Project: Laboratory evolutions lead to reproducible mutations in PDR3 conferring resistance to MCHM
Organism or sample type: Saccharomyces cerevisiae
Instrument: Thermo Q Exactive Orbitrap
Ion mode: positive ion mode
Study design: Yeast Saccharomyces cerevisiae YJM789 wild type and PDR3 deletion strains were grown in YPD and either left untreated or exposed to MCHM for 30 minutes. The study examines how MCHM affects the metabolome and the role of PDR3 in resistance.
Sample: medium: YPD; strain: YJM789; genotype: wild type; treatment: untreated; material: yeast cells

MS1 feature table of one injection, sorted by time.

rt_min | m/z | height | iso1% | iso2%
4.46 | 235.119 | 9.6e4 | - | -
4.46 | 114.030 | 7.7e4 | - | -
4.46 | 157.046 | 6.8e4 | - | -
4.46 | 250.094 | 6.8e4 | - | -
4.46 | 166.098 | 6.3e4 | - | -
4.46 | 169.076 | 6.2e4 | - | -
4.46 | 406.353 | 5.7e4 | - | -
4.46 | 57.070 | 5.4e4 | - | -
4.48 | 328.233 | 7.5e4 | - | -
4.49 | 681.483 | 6.7e4 | - | -
4.50 | 140.144 | 8.0e4 | - | -
4.50 | 113.084 | 7.4e4 | - | -
4.50 | 155.118 | 6.1e4 | - | -
4.53 | 314.196 | 6.9e4 | - | -
4.53 | 133.106 | 6.5e4 | - | -
4.53 | 227.128 | 6.2e4 | - | -
4.53 | 469.393 | 6.1e4 | - | -
4.54 | 245.100 | 5.8e4 | - | -
4.56 | 384.347 | 7.1e4 | - | -
4.57 | 410.239 | 8.0e4 | - | -
4.57 | 197.118 | 7.7e4 | - | -
4.57 | 364.270 | 6.9e4 | - | -
4.58 | 352.197 | 7.3e4 | - | -
4.58 | 312.166 | 6.4e4 | - | -
4.58 | 522.327 | 5.6e4 | - | -
4.60 | 69.046 | 8.0e4 | - | -
4.60 | 144.988 | 6.8e4 | - | -
4.60 | 127.051 | 6.2e4 | - | -
4.60 | 358.223 | 6.0e4 | - | -
4.60 | 428.249 | 6.0e4 | - | -
4.60 | 144.077 | 5.6e4 | - | -
4.60 | 322.186 | 5.1e4 | - | -
4.61 | 89.071 | 7.1e4 | - | -
4.61 | 154.098 | 6.9e4 | - | -
4.61 | 135.092 | 6.4e4 | - | -
4.62 | 408.223 | 7.6e4 | - | -
4.62 | 75.056 | 5.8e4 | - | -
4.64 | 480.280 | 6.0e4 | - | -
4.64 | 107.967 | 5.3e4 | - | -
4.65 | 393.377 | 8.1e4 | - | -
